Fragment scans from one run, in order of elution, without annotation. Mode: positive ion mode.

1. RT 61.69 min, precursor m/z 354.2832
103.0702 100
175.0536 68
266.9704 50
337.2241 33
336.3905 7
339.0349 4
284.9905 3
309.2186 2

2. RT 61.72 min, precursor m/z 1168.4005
1068.7162 100
1149.8929 57
1069.7434 49
1067.8365 34
701.4315 29
503.0931 28
1151.0651 26
835.7743 26
842.7373 21
620.5546 20
1106.2491 18
1133.8505 17
1036.9857 16
583.7729 15
1110.9943 13
1124.2460 13
623.0929 12
1112.8416 12
847.8187 12
1028.1383 11
548.9429 11
1135.7666 11
877.2345 11
911.0183 11
450.5295 11
647.8701 10
1060.2042 10
1096.0017 10

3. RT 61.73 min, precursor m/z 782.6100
184.0731 100
391.3203 29
264.2684 20
265.2718 16
146.9817 8
363.2890 7
392.2919 6
95.0856 5
599.4972 4
337.2733 4
419.3512 4
294.3152 4
577.5171 4
393.3347 4
124.9999 3
390.3086 3
121.1012 3
641.5865 3
266.2742 3
109.1013 3
107.0857 2
252.2689 2

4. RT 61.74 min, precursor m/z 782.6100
641.6376 100
392.3122 60
723.5829 26
391.3399 25
601.6676 24
420.3366 20
764.6577 19
183.9804 12
393.3194 10
264.2388 10
390.3209 10
446.3583 10
602.6426 9
265.2425 9
364.2668 8
619.6742 8
421.3481 8
600.6995 5
722.6179 5
363.3296 4
419.3903 4
422.3511 4
603.6855 4
394.2740 3
599.6313 3
620.6798 3
642.5413 2

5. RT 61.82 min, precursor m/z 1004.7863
986.9031 100
723.5923 58
941.8274 49
959.7639 32
437.2297 30
924.0034 29
944.8932 29
605.7627 27
970.0103 27
836.8224 20
909.1957 19
869.6459 16
987.9795 16
924.7802 16
437.9835 15
942.5979 15
707.5841 14
810.7242 13
946.6737 13
756.7974 13
629.5997 13
801.6884 13
914.0287 13
948.5371 13
235.0861 13
895.8948 13
847.8470 12
904.9049 12

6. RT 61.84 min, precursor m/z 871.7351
812.6918 100
829.7441 74
853.8687 74
688.6300 66
731.7612 64
813.6411 49
811.7048 41
686.7266 40
828.5588 20
730.6376 14
835.8373 13
633.4874 11
183.9986 9
854.7711 9
687.7517 8
689.7462 8
587.4703 8
615.4453 7
749.6860 7
632.8226 7
709.7433 6
748.5831 5
591.6798 5
797.7223 5
670.6083 5
795.8835 4
773.6968 4
586.5219 4

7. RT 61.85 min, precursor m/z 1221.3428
907.7046 100
1203.9844 53
1161.0688 42
1187.5446 42
1052.0303 42
757.3079 39
932.7150 38
789.6985 36
1161.9246 35
1204.8458 32
553.2338 32
1206.0099 31
764.1277 31
814.1094 25
723.8642 22
1096.3423 21
923.7578 20
1037.4600 20
1137.8052 20
352.1766 13
1149.7239 13
667.9346 9
1117.7068 8
1128.1621 5

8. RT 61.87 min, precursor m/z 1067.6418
899.4564 100
843.3939 97
955.5190 87
787.3298 23
1011.5808 12
731.2671 3

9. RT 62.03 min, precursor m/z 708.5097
495.2657 100
551.3277 40
439.2028 23
184.0732 14
607.3904 7
185.0770 4
383.1406 3

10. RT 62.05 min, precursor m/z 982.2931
433.1858 100
966.1317 89
355.0966 75
371.1992 68
836.7748 64
964.8724 55
372.1769 54
445.0533 52
837.6790 51
281.0754 50
340.9572 40
923.9573 39
356.1273 39
446.1332 37
429.1645 29
835.9634 29
519.1591 28
505.2159 25
504.1185 23
342.0638 23
430.1937 20
951.6439 19
282.0539 19
431.2270 18
821.7295 16
777.3822 15
922.1542 14
936.8345 14

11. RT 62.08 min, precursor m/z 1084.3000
445.1309 100
1065.9548 89
371.0389 87
355.0057 83
340.9478 69
429.1177 60
281.0852 51
266.9947 37
1067.0250 35
519.2542 15
599.5884 15
600.5692 14
461.1147 13
250.9214 11
1028.3580 11
906.8682 10
433.2319 10
935.6990 10
628.6647 9
1025.6353 9
760.7526 9
653.8462 9
798.7742 9
248.9897 9
326.8344 8
655.1702 8
415.1422 8
567.7670 8

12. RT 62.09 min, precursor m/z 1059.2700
372.2055 100
355.0858 93
371.0775 91
356.1431 88
445.1392 83
447.2478 54
577.5837 53
430.1895 52
357.1127 50
446.2342 50
341.1273 48
343.0641 48
373.1494 48
342.0494 44
282.1064 39
267.0714 36
431.1710 34
281.0749 31
432.1656 26
374.1337 24
522.2664 22
251.0128 22
429.0919 22
269.0287 21
504.1628 21
325.9958 20
448.2101 20
268.0146 19

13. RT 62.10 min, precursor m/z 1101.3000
1084.4658 100
837.3213 95
1037.8494 86
1046.0020 71
1082.7933 67
833.7078 66
844.9478 60
1041.9668 43
726.7947 42
355.0949 41
965.9363 41
835.7911 36
1046.9547 34
757.3674 33
1064.9554 33
497.3146 33
863.5852 32
641.5481 30
1024.2424 30
904.8151 29
809.8486 29
416.1009 29
545.5042 29
650.9264 29
1039.0623 28
1069.7936 28
663.5883 27
731.3326 25

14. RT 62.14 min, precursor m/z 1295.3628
1261.4558 100
1260.7954 64
1245.6033 40
355.1666 21
431.2955 19
429.2471 15
1004.7897 14
356.0470 13
341.1000 12
504.1194 12
1258.6685 10
777.8450 10
1244.3179 8
340.0394 7
578.1394 7
989.6898 7
445.1300 6
343.1288 6
505.1622 6
522.8471 5
430.3380 4
371.3275 4

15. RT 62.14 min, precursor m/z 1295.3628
1260.2976 100
429.2220 11
1257.2284 11
503.1812 10
355.1359 8
504.1623 8
445.1242 7
430.2959 5
340.9383 5
1277.3475 5
295.1887 4
1244.2866 4
1258.8470 3
1278.0511 2

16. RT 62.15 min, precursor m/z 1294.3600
1259.4583 100
355.1055 30
1258.7249 27
429.1392 24
324.8806 16
503.1429 14
341.1122 13
929.0034 11
371.1570 10
1016.9689 7
1075.7130 7
1020.9856 6
294.9431 5
355.8687 5
651.0067 4
1243.2283 4
645.5648 3
1260.4221 3
280.9500 3
1238.0140 3

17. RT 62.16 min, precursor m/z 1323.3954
429.1402 100
1261.4073 65
355.1257 57
356.0881 52
341.1178 49
503.1513 39
281.1400 31
371.1638 26
430.1608 23
325.0479 22
1260.3583 18
356.9858 17
282.1419 17
445.1764 15
1039.4598 15
431.1701 15
447.3387 14
519.8074 12
416.0342 12
343.2049 12
695.6974 10
1146.0985 10
359.0387 9
267.0193 8
372.1851 8
283.2663 8
369.2060 8
505.1764 7

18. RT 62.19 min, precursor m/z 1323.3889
429.1967 100
1260.4407 89
355.1009 83
504.1994 40
445.1616 37
503.1445 35
430.1250 31
341.0805 27
1259.8169 24
281.1173 24
356.1657 22
1258.8536 18
342.2033 17
1022.3881 11
326.9869 11
652.2489 11
1119.8989 8
415.1301 8
1244.5754 8
371.2611 8
369.2247 7
281.8241 7
578.3002 6
446.0170 6
1186.1868 5
372.1679 5
739.7349 5
356.8474 5

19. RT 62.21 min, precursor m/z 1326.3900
1263.2513 100
431.1126 55
355.0912 43
429.1105 34
430.1946 31
1262.0095 29
343.0525 28
505.1529 26
504.1162 19
357.0342 19
356.0871 17
893.5997 14
283.0983 13
503.0892 13
373.4197 12
268.1087 12
340.9740 11
342.0055 11
326.0641 10
281.0228 10
447.5232 9
374.2510 9
506.1010 9
282.0338 9
432.1648 9
1247.2137 8
358.0630 7
418.1246 6

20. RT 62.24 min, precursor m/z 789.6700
184.0034 100
185.0014 20
771.6818 13
185.9892 5

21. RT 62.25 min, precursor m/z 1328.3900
1265.2799 100
357.1304 40
506.2808 39
356.1400 29
430.3719 28
341.2474 27
355.3846 20
429.1898 19
358.4244 15
579.3699 13
418.1157 13
419.0858 12
445.1663 12
1249.4646 12
447.2311 12
936.1837 11
373.1625 10
374.1996 10
415.1965 10
416.1382 9
1252.0349 9
359.1066 9
342.1001 9
329.0925 7
833.8567 7
343.1230 7
327.0757 7
1310.3033 7

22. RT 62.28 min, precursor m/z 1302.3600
1302.3522 100
1267.1858 1
1251.4016 1

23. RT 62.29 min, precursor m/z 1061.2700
1061.2786 100
356.0838 11
358.1040 10
373.1732 10
372.1929 8
431.1648 8
449.3023 7
355.3156 7
447.1169 7
374.0955 7
1044.0006 6
343.0550 6
371.2515 6
446.1109 6
344.0998 6
357.1363 6
341.0603 6
429.1988 5
268.0090 5
1042.9541 4
359.1207 4
522.1139 4
448.1664 4
342.0508 4
459.3486 4
282.0679 3
266.9933 3
324.9609 3

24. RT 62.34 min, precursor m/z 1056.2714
371.0710 100
355.0295 100
445.0891 58
356.0735 51
429.0706 47
267.0228 43
446.0721 43
341.0956 41
281.0659 39
372.1221 38
430.1327 32
342.0054 19
520.2194 19
519.2781 15
267.9738 13
324.9930 13
325.8882 12
251.0770 10
281.9958 8
504.2981 7
248.9868 6
251.8946 6
1039.6801 6
503.1277 5
814.2987 5
593.2885 5
265.0073 5
339.0298 5

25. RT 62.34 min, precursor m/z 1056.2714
355.0311 100
371.0898 95
445.1351 89
429.0793 56
341.0066 52
266.9829 36
281.1151 35
519.1858 27
324.9726 16
250.9578 16
503.1445 15
593.2382 5
326.9783 4
667.2706 4
741.0188 3
248.9953 3
297.0517 3
1038.1880 3
268.9913 3
595.1847 2
281.9841 2
430.0816 2
285.0053 2
415.0831 2
1039.0159 2

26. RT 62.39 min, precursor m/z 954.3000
237.0788 100
238.0793 32
239.0753 24
184.0705 6
676.7145 6
617.3094 5
223.2119 5
223.0630 5
113.8937 4
119.9656 4
153.8530 4
702.9855 4

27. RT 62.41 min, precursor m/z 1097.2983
835.8651 100
1079.0819 80
1079.8314 79
1067.2432 34
1061.9838 32
870.2645 21
758.4359 19
1036.7327 19
932.3074 18
1038.0901 17
690.6702 17
847.7290 14
715.7172 14
456.8756 14
445.2384 13
981.8677 12
878.0464 12
1053.8448 12
995.9929 12
984.1552 12
1021.4515 11
500.3788 11
995.0432 10
771.5421 10
979.2294 10
454.2093 10
915.5634 10
797.7968 10

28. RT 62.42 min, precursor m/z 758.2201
299.0616 100
281.0511 85
359.0284 73
149.0448 72
415.0365 55
184.0731 55
341.0177 53
221.0840 47
355.0696 46
225.0427 35
344.9760 22
239.0946 21
285.0094 17
429.0884 16
167.0552 15
326.9656 7
475.0030 6
147.0655 6
503.1075 4
207.0318 4
223.0631 4
400.9846 4
295.1029 3
266.9991 3
460.9510 3
209.0112 2
324.9870 2

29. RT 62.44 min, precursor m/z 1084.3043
1068.0371 100
445.1593 81
428.8738 62
355.2103 61
341.0070 56
447.2800 56
371.0929 55
267.0194 43
251.2891 42
371.9754 41
461.2785 37
481.2933 36
1012.6920 32
430.8833 30
1024.0369 30
446.0617 28
357.1119 28
342.1010 28
355.9921 27
503.2378 27
1068.8785 27
604.7182 27
606.5872 26
280.9840 26
1027.7014 22
429.8164 22
1042.0361 22
1037.3262 22

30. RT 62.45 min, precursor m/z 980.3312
835.7534 100
964.0388 20
904.3199 15
503.1238 10
340.9720 10
946.0521 9
281.8541 8
836.8019 8
964.9050 8
504.3677 8
963.2437 7
327.0446 6
741.7164 6
355.1066 6
798.5145 6
429.0631 5
713.6700 5
281.0413 5
696.6960 5
325.1668 5
621.5773 5
972.8405 4
776.6366 4
905.2190 4
600.6340 4
566.7022 4
903.2551 4
802.2872 3

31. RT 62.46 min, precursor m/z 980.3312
429.1601 100
903.2921 64
961.9305 62
281.1534 49
503.0544 30
355.1729 29
921.7305 26
834.9897 24
842.1110 24
946.1826 23
942.8287 20
899.0492 20
836.7494 19
494.3522 19
813.6271 18
521.2886 18
221.1052 17
628.5741 17
325.1858 15
417.5044 15
944.4113 15
373.2711 15
765.1989 15
784.8696 15
327.1254 15
663.6068 15
808.7112 14
341.0972 14

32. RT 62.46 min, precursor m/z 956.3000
900.4574 100
899.4545 46
844.3945 16
843.3983 9
237.0787 7
788.3334 4
125.9215 2
206.9909 2
670.5279 2
246.0756 2
508.9371 2
363.0768 2
238.0845 2
183.9694 2
211.9519 2

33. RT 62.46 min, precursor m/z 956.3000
907.2490 100
900.5083 49
899.4980 39
906.0254 9
237.0135 5
239.0426 2

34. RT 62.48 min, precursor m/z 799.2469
184.0420 100
657.6541 24
739.6327 24
781.7097 15
658.6676 12
740.6162 10
755.6704 7
185.0369 5
756.7173 4
780.6425 4
615.7266 3
656.7167 3
675.7239 2

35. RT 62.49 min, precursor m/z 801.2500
659.6418 100
660.6516 69
183.9969 69
757.5918 12
783.7485 10
782.7928 9
184.9839 8
741.6348 8
638.6546 5
758.6354 5
676.4528 5
742.6200 4
677.6689 3
661.4169 2
740.7119 2

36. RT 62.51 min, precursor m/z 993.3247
976.9634 100
976.2129 98
975.3008 86
978.3867 81
847.7664 70
917.7814 66
933.8793 63
811.1700 62
935.6494 59
934.8452 57
828.9182 51
950.2224 49
869.7091 49
830.5692 46
962.3717 45
877.7443 44
603.5741 41
712.1304 41
756.5875 37
411.2005 37
964.5222 36
898.1537 36
362.3295 35
879.7948 33
562.8826 30
939.3541 29
715.9409 29
837.6112 29

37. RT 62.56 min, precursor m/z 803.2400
184.0228 100
759.5406 59
760.6528 27
661.6912 17
662.6371 14
678.7859 13
679.7076 10
184.9949 9
744.7002 8
785.8151 6
784.7609 6
371.1360 4
743.4639 4
414.1584 4
442.3019 3
705.6144 3
492.0302 2
633.7251 2
355.2391 2
659.7618 2
680.7238 2

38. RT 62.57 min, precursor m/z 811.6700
751.6699 100
752.5884 52
183.9984 25
750.8323 9
670.6964 8
793.7235 6
627.6526 5
628.6090 3
753.4308 3

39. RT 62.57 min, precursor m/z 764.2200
183.9685 100
507.1122 61
283.0021 50
508.0891 29
509.0775 29
284.0076 28
506.1414 27
284.9982 27
764.2311 26
433.1197 25
282.0108 17
432.0907 17
185.0801 17
505.1369 15
431.0734 15
281.0323 14
435.0506 11
434.0840 9
343.0459 9
623.6077 9
357.0450 9
358.9949 7
747.1180 7
285.9680 7
344.9922 7
419.1460 5
344.0310 5
358.0208 5

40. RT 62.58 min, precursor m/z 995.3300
977.9430 100
871.6865 76
907.6617 65
937.8021 49
626.0905 43
935.9546 42
389.2682 40
812.6129 36
976.9417 35
959.1243 34
804.6377 31
750.6583 30
494.5258 30
978.9281 28
870.7675 27
810.2128 27
757.1057 27
355.9277 26
748.4946 26
469.5758 26
819.7275 24
488.3723 23
836.0380 23
865.5494 22
630.6165 21
267.3367 21
493.7115 21
487.3505 21

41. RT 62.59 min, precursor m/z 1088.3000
1069.9391 100
1070.6842 73
355.1152 50
357.0638 49
429.1055 42
357.8745 40
374.1596 38
445.3152 37
281.0372 37
1039.7502 36
895.9611 27
371.0466 26
285.0439 25
1014.9999 24
431.0651 24
1053.1639 23
991.0382 22
446.1396 22
969.1202 21
972.0717 20
655.7773 20
870.7264 19
629.5415 19
581.5215 19
372.0259 19
753.6451 19
1038.4552 19
997.7957 18

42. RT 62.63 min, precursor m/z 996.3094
835.7728 100
371.1221 50
446.1809 41
429.0966 31
355.0417 29
445.1372 27
372.1156 27
341.1065 26
281.0669 24
520.3369 23
813.7448 21
814.8094 19
267.0038 18
978.9012 17
979.9329 17
356.2131 17
342.0901 15
430.1718 15
504.0568 11
250.9916 10
937.0903 9
503.1772 9
324.9848 8
942.0498 7
884.1815 6
282.1393 6
268.0372 6
519.2719 6

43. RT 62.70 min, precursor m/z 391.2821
279.0736 100
148.9501 93
113.0401 34
261.0163 26
166.9167 22
373.2792 7
294.3334 7
333.2650 3

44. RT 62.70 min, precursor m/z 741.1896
294.3155 100
266.2843 65
146.9819 49
295.3184 20
681.4830 18
184.0728 18
164.0077 12
682.4905 11
279.2680 11
577.5175 9
322.3471 9
120.9662 8
599.4985 8
267.2897 7
558.5013 6
109.1010 5
292.2994 5
242.0963 4
521.6392 4
95.0865 4
668.6246 4
551.7975 3
264.2639 3
610.8742 3
326.9265 3
363.8064 3
97.0657 3
351.7395 3

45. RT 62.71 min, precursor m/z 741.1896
681.5364 100
682.6226 58
600.5706 42
723.6592 21
599.6591 18
697.6216 15
696.4647 15
722.7700 12
695.6447 9
683.6161 7
439.4351 6
295.3132 6
266.3321 5
467.4651 5
642.7839 4
643.6370 4
468.4729 4
698.4886 4
648.4410 4
601.2228 3
363.3114 3
724.5177 3
440.2411 3
184.1006 2
579.7793 2
580.6901 2
640.5889 2
311.3239 2

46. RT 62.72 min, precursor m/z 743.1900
184.0730 100
146.9816 78
683.4973 61
537.5237 34
684.4982 30
538.5286 19
559.5104 14
295.3188 8
264.2647 7
574.2904 6
392.0762 6
384.9352 6
195.0038 6
353.3918 6
167.8156 6
266.2825 6
140.0269 5
487.3324 5
653.9177 5

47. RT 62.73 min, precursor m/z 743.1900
683.5283 100
684.5508 43
725.6973 20
724.6830 8
602.6840 7
184.0527 7
601.6523 5
473.4545 4
726.6753 4
685.6627 3
537.5535 3

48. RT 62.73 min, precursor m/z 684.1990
359.0284 100
341.0179 70
355.0696 63
221.0840 37
429.0883 35
149.0448 32
225.0427 29
285.0097 21
239.0946 18
299.0616 16
281.0513 15
400.9846 12
475.0030 6
418.9953 6
167.0552 6
223.0632 6
266.9990 5
266.2845 5
648.6261 4
316.2842 4
95.0855 4
118.0496 3
415.0365 3
280.2634 3
207.0323 3
295.1031 3
666.6459 2
146.9818 2

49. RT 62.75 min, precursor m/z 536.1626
299.0616 100
281.0510 82
149.0448 70
344.9762 36
415.0366 19
221.0841 15
167.0553 15
359.0282 13
326.9656 10
223.0631 9
341.0176 9
225.0426 8
239.0946 7
147.0656 6
109.1012 3
283.0297 3
95.0855 3
97.1011 2
123.1164 2
100.1121 2
324.9858 2
355.0674 2

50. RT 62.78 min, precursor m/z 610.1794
355.0698 100
285.0096 29
221.0842 27
299.0618 20
283.2632 16
149.0448 16
281.0511 14
400.9844 13
239.0948 12
415.0364 9
592.6024 8
418.9955 6
344.9760 5
266.9991 5
167.0552 3
284.2948 2
311.2936 2
225.0428 2
255.2318 2
264.2689 2

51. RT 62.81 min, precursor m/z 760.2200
184.0731 100
149.0448 36
299.0617 35
281.0512 31
359.0284 20
221.0840 19
301.0589 18
417.0352 17
361.0259 16
283.0482 16
341.0182 15
415.0364 14
355.0701 14
343.0159 13
225.0425 12
300.0622 11
282.0516 11
357.0674 10
360.0287 10
167.0552 8
416.0362 8
239.0948 7
342.0178 7
285.0094 6
356.0710 6
344.9740 6
150.0436 6
346.9739 5

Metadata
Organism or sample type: Mus musculus
MS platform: LTQ Orbitrap Velos
Method: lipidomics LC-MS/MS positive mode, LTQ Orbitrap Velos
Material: lung
Time: 4 days
Data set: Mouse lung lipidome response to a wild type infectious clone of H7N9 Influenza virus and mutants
